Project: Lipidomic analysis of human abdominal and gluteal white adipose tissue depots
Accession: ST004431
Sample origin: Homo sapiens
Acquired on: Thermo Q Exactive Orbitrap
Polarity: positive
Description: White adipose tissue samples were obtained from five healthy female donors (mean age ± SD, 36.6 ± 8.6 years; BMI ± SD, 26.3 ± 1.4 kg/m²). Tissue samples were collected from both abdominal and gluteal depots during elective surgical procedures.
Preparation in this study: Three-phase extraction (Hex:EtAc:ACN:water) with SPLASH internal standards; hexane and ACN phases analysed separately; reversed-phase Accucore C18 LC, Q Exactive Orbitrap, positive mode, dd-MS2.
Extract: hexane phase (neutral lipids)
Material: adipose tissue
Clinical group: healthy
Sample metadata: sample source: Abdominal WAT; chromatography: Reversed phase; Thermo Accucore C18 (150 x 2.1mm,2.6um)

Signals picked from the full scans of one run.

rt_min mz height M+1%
5.64 474.380 1.9e5 -
5.64 307.857 1.2e5 -
5.64 530.406 1.1e5 -
5.64 518.406 8.8e4 -
5.64 285.206 7.5e4 -
5.64 372.166 7.1e4 -
5.64 499.080 6.6e4 -
5.69 402.358 1.3e6 24
5.69 783.575 1.0e6 -
5.69 860.668 5.4e5 49
5.69 301.238 4.7e5 -
5.69 430.390 3.8e5 -
5.69 1036.773 2.5e5 62
5.69 436.400 1.7e5 -
5.69 993.749 1.6e5 -
5.69 528.908 9.3e4 -
5.69 483.843 9.1e4 -
5.69 441.888 8.9e4 -
5.69 670.562 8.5e4 -
5.69 600.520 8.4e4 -
5.69 359.205 8.4e4 -
5.73 772.615 5.4e5 -
5.73 506.394 3.5e5 -
5.73 356.910 1.7e5 -
5.73 451.319 1.1e5 -
5.73 334.876 1.1e5 -
5.73 492.885 9.5e4 -
5.73 538.146 9.1e4 -
5.73 741.643 7.9e4 -
5.73 469.393 6.2e4 -
5.78 550.390 1.6e6 42
5.78 816.641 6.2e5 39
5.78 483.879 5.5e5 39
5.78 478.179 2.8e5 -
5.78 386.400 1.2e5 -
5.78 427.283 9.9e4 -
5.78 521.383 8.8e4 -
5.78 491.112 6.5e4 -
5.82 824.662 2.6e5 65
5.82 392.374 2.5e5 -
